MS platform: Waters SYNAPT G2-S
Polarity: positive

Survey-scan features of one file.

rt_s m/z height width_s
514 597.086 4.4e2 9
514 372.348 4.0e2 5
515 350.267 1.8e3 9
515 282.279 1.1e3 7
515 428.371 6.5e2 4
516 309.203 1.9e3 5
518 363.251 1.8e3 7
518 379.224 1.3e3 6
518 324.324 5.7e2 5
518 415.188 4.3e2 11
519 369.347 1.2e3 6
520 297.240 2.4e3 5
520 908.551 7.4e2 4
520 592.398 7.2e2 4
520 315.230 5.7e2 3
521 312.363 7.1e3 4
521 776.575 1.6e3 7
521 428.374 1.1e3 8
521 791.590 4.6e2 7
522 400.378 3.4e3 4
522 732.545 2.6e3 6
522 228.232 1.1e3 6
522 820.501 6.1e2 6
523 688.519 4.5e3 5
523 305.246 7.4e2 20
523 550.626 6.3e2 10
523 627.432 4.0e2 16
524 600.468 8.3e3 5
524 644.493 4.2e3 3
525 672.524 1.6e3 4
525 242.248 5.1e2 6
526 451.363 6.2e3 3
526 251.047 5.5e3 7
526 495.388 2.1e3 3
526 465.378 8.0e2 15
526 669.505 6.8e2 6
526 618.420 5.8e2 3
526 399.309 4.1e2 9
527 297.240 8.2e3 3
527 424.363 6.8e3 4
527 341.266 5.9e3 4
527 319.284 4.8e3 6
527 357.240 3.4e3 4
527 151.097 2.5e3 4
527 133.086 2.5e3 4
527 385.293 2.4e3 4
527 401.267 2.0e3 3
527 195.123 1.8e3 4
527 445.291 1.2e3 4
527 737.263 1.1e3 6
527 383.362 8.3e2 4
527 239.149 8.0e2 7
527 177.113 7.6e2 5
527 574.394 7.4e2 5
527 380.335 5.9e2 3
527 228.204 3.9e2 9
528 413.291 5.0e2 6
529 374.302 8.0e2 5
529 659.516 5.7e2 5
530 300.289 1.9e3 5
530 486.342 9.1e2 6
531 776.539 4.6e2 21
532 842.577 7.7e2 6
532 483.405 5.3e2 6
532 798.555 4.5e2 8
534 427.245 1.6e3 5
534 754.529 1.3e3 6
534 443.219 1.1e3 5
534 377.266 6.5e2 6
534 263.236 5.9e2 10
534 550.417 5.7e2 6
534 514.377 4.9e2 14
535 710.503 6.8e2 7
535 882.684 5.2e2 12
535 470.348 4.0e2 7
536 311.256 7.1e3 7
536 730.565 1.7e3 6
536 327.229 1.5e3 7
536 724.520 9.4e2 10
536 812.572 6.9e2 6
537 161.060 1.8e3 4
537 680.493 1.3e3 8
537 133.064 1.0e3 4
537 834.612 9.3e2 3
537 527.430 8.1e2 7
537 508.383 6.7e2 3
537 768.544 6.7e2 11
537 794.588 5.0e2 12
537 550.433 4.2e2 9
537 258.281 3.8e2 11
538 522.597 5.6e3 14
538 790.586 1.5e3 6
538 819.606 5.5e2 24
538 592.439 4.9e2 11
538 770.559 4.9e2 14
538 619.444 4.8e2 8
538 818.591 3.8e2 17
539 702.535 3.4e3 4
539 746.562 1.7e3 6
539 636.467 1.4e3 6
539 307.263 4.8e2 8
539 968.483 4.5e2 5
539 429.240 4.5e2 23
539 411.395 4.4e2 11
540 658.509 4.7e3 4
540 443.220 1.1e3 6
540 732.510 1.1e3 48
540 355.262 6.5e2 7
540 399.251 6.3e2 9
540 255.231 5.1e2 7
540 550.345 4.9e2 5
540 465.369 4.8e2 3
540 578.437 4.7e2 6
541 570.457 5.5e3 5
541 614.484 5.0e3 4
541 256.263 4.8e3 5
541 415.154 6.5e2 12
541 399.178 5.4e2 9
541 215.126 5.1e2 17
541 425.411 4.5e2 6
541 591.387 4.3e2 9
541 598.450 3.8e2 10
542 526.430 8.2e3 4
542 397.379 2.7e3 5
542 509.405 1.2e3 6
542 489.288 6.1e2 10
542 638.386 5.7e2 10
542 719.526 4.4e2 8
543 421.352 8.3e3 4
543 482.405 7.3e3 4
543 438.378 5.2e3 4
543 337.235 3.2e3 5
543 355.283 2.3e3 7
543 371.256 1.5e3 3
543 399.308 1.3e3 6
543 133.086 1.1e3 13
543 415.282 1.1e3 4
543 466.380 8.3e2 4
543 882.688 6.1e2 19
543 313.185 5.3e2 25
543 953.732 5.1e2 29
543 649.485 4.8e2 11
543 810.116 3.9e2 19
543 391.283 3.8e2 13
544 741.231 2.7e3 4
544 340.394 2.5e3 4
544 725.255 2.1e3 3
544 333.299 1.9e3 3
544 151.097 1.7e3 7
544 437.287 8.4e2 7
544 452.360 5.5e2 4
544 633.499 5.4e2 15
544 453.262 5.1e2 8
544 495.357 4.6e2 8
544 820.610 4.4e2 18
544 782.595 3.9e2 10
545 788.608 1.7e3 4
545 480.327 9.9e2 3
545 575.244 4.3e2 21
546 319.284 1.3e3 11
546 395.206 1.2e3 13
546 282.279 1.2e3 6
546 644.494 1.0e3 9
546 341.266 8.9e2 9
546 838.659 8.9e2 35
546 789.625 7.6e2 11
546 688.519 6.2e2 11
546 689.481 5.1e2 14
546 691.506 5.0e2 18
546 475.153 4.4e2 4
546 584.612 3.9e2 8
547 792.589 6.3e3 28
547 503.205 4.8e3 5
547 547.231 3.9e3 5
547 363.310 3.8e3 7
547 407.337 3.2e3 6
547 424.362 2.8e3 6
547 556.441 2.7e3 9
547 531.256 2.5e3 5
547 445.292 2.1e3 5
547 591.256 2.0e3 7
547 385.293 1.8e3 5
547 519.179 1.7e3 5
547 401.266 1.7e3 5
547 429.317 1.7e3 7
547 451.362 1.6e3 8
547 600.467 1.6e3 10
547 489.319 1.4e3 8
547 563.204 1.4e3 5
547 459.179 1.3e3 9
547 814.567 1.3e3 6
547 544.457 1.3e3 6
547 818.604 1.2e3 11
547 575.282 1.2e3 8
547 380.337 1.1e3 7
547 325.212 1.1e3 7
547 607.232 1.0e3 4
547 952.729 9.3e2 18
547 443.205 9.1e2 7
547 830.545 8.7e2 5
547 236.168 8.6e2 9
547 357.148 7.4e2 10
547 484.253 7.1e2 8
547 686.552 6.4e2 11
547 535.252 6.3e2 7
547 357.240 5.5e2 13
547 516.427 5.0e2 7
547 251.047 4.9e2 6
547 308.207 4.8e2 48
547 383.316 4.5e2 25
547 651.259 4.2e2 8
547 818.360 4.1e2 10
547 870.651 3.9e2 12
547 795.619 3.9e2 9
547 592.128 3.8e2 9
549 468.389 3.1e3 8
549 451.303 8.0e2 11
549 732.501 7.6e2 9
549 487.233 5.4e2 9
549 517.370 5.2e2 6
549 495.389 4.6e2 11
549 809.615 4.3e2 21
550 512.415 3.8e3 9
550 473.342 7.4e2 10
550 463.303 6.8e2 5
550 839.661 6.5e2 19
550 533.344 6.5e2 6
550 335.168 5.8e2 28
550 815.652 4.9e2 10
551 325.271 3.2e3 7
551 591.217 9.1e2 22
551 483.180 6.5e2 9
551 557.444 6.3e2 11
551 575.102 6.2e2 19
551 522.383 5.8e2 30
551 577.443 5.6e2 9
551 411.393 5.3e2 10
551 457.292 4.9e2 13
551 455.279 3.9e2 14
552 371.104 1.1e3 5
552 832.597 1.1e3 5
552 865.683 9.9e2 15
552 355.132 9.8e2 8
552 313.273 6.5e2 18
552 876.622 5.7e2 8
552 672.529 4.8e2 9
552 469.330 4.1e2 46
553 804.602 2.7e3 5
553 788.572 2.0e3 5
553 760.579 1.7e3 9
553 467.205 7.3e2 7
553 445.224 6.3e2 5
553 467.278 5.0e2 17
553 508.362 4.7e2 7
553 173.133 4.6e2 6
553 173.079 4.2e2 35
553 686.558 4.2e2 13
553 494.348 4.0e2 4
554 700.520 2.7e3 8
554 744.544 2.7e3 6
554 381.276 1.6e3 4
554 908.703 1.5e3 32
554 458.472 1.4e3 4
554 441.320 9.2e2 8
554 339.156 7.7e2 5
554 397.250 7.4e2 7
554 704.550 5.2e2 16
555 672.525 5.1e3 3
555 716.551 3.6e3 4
555 656.493 3.0e3 9
555 864.676 2.3e3 27
555 846.648 1.8e3 4
555 283.263 1.5e3 11
555 529.371 1.2e3 5
555 677.423 6.2e2 8
555 649.485 6.0e2 10
555 639.462 4.9e2 6
555 721.447 3.8e2 10
556 628.499 8.3e3 4
556 858.614 3.5e3 5
556 612.467 2.3e3 8
556 902.640 2.0e3 5
556 595.444 1.2e3 4
556 633.397 1.2e3 5
556 573.397 1.2e3 4
556 568.442 1.1e3 8
556 551.416 9.9e2 7
556 835.518 8.1e2 6
556 550.433 7.1e2 16
556 946.668 6.8e2 10
556 337.104 4.2e2 21
556 592.219 4.1e2 27
556 425.408 3.8e2 6
556 661.447 3.8e2 8
557 770.561 8.9e3 7
557 584.472 8.7e3 4
557 814.587 5.9e3 6
557 250.179 1.8e3 4
557 791.492 1.1e3 7
557 424.281 8.9e2 4
557 589.371 8.5e2 9
557 266.173 7.8e2 6
557 617.423 6.9e2 3
557 362.304 6.9e2 6
557 605.398 6.8e2 4
557 879.548 4.5e2 4
557 645.451 4.5e2 17
557 885.606 4.4e2 18
558 540.446 8.8e3 4
558 496.420 8.1e3 3
558 479.394 2.4e3 3
558 511.361 1.8e3 4
558 747.464 1.7e3 6
558 550.428 1.1e3 14
558 709.511 1.0e3 7
558 731.493 9.2e2 7
558 776.534 5.9e2 43
558 371.162 5.2e2 12
559 638.483 8.5e3 8
559 435.368 5.8e3 4
559 452.395 4.8e3 4
559 555.386 4.2e3 4
559 309.279 4.1e3 7
559 347.315 3.9e3 4
559 571.360 2.8e3 4
559 703.437 2.5e3 6
559 325.271 2.4e3 4
559 369.297 2.1e3 3
559 665.483 2.0e3 6
559 533.404 1.8e3 4
559 385.271 1.6e3 5
559 151.097 1.5e3 5
559 687.466 1.3e3 6
559 429.296 1.2e3 6
559 818.615 6.8e2 10
559 600.409 4.4e2 6
561 594.457 4.4e3 7
561 599.414 4.1e3 5
561 577.431 4.0e3 5
561 615.386 3.7e3 5
561 621.456 2.9e3 5
561 659.413 2.9e3 6
561 643.439 2.2e3 5
561 627.662 1.7e3 14
561 473.305 1.2e3 5
561 794.634 1.0e3 22
561 387.136 5.8e2 12
561 720.525 5.0e2 38
561 333.301 4.5e2 6
561 678.476 4.0e2 38
562 601.430 7.4e2 8
562 702.532 6.1e2 15
562 870.643 5.6e2 19
562 819.602 5.4e2 9
562 761.567 4.0e2 8
563 550.343 7.5e2 62
563 621.362 5.5e2 39
563 565.313 5.3e2 9
563 841.573 4.5e2 4
563 842.667 3.9e2 14
564 626.659 3.1e3 17
564 649.477 6.5e2 31
564 691.490 6.4e2 21
564 469.353 3.8e2 7
564 760.572 3.8e2 20
565 904.692 1.3e3 6
565 350.255 6.0e2 10
565 399.158 4.4e2 12
565 867.683 3.9e2 29
566 355.284 2.2e3 7
566 814.577 2.1e3 5
566 549.412 2.1e3 31
566 327.253 1.9e3 5
566 521.381 1.8e3 33
566 544.457 1.7e3 8
566 516.424 1.4e3 12
566 750.609 1.1e3 23
566 815.570 1.0e3 8
566 808.736 8.9e2 6
566 566.389 8.8e2 18
566 383.314 8.5e2 8
566 799.678 7.9e2 8
566 829.667 7.7e2 9
566 489.286 7.7e2 45
566 831.552 7.1e2 5
566 570.458 7.1e2 31
566 594.369 6.8e2 27
566 677.475 6.4e2 21
566 834.753 6.0e2 14
566 841.672 5.7e2 11
566 820.736 5.2e2 9
566 665.386 5.1e2 17
566 798.558 5.1e2 12
566 663.456 5.0e2 35
566 818.672 5.0e2 7
566 775.625 4.9e2 11
566 768.702 4.8e2 8
566 714.539 4.7e2 7
566 825.697 4.7e2 10
566 820.560 4.7e2 26
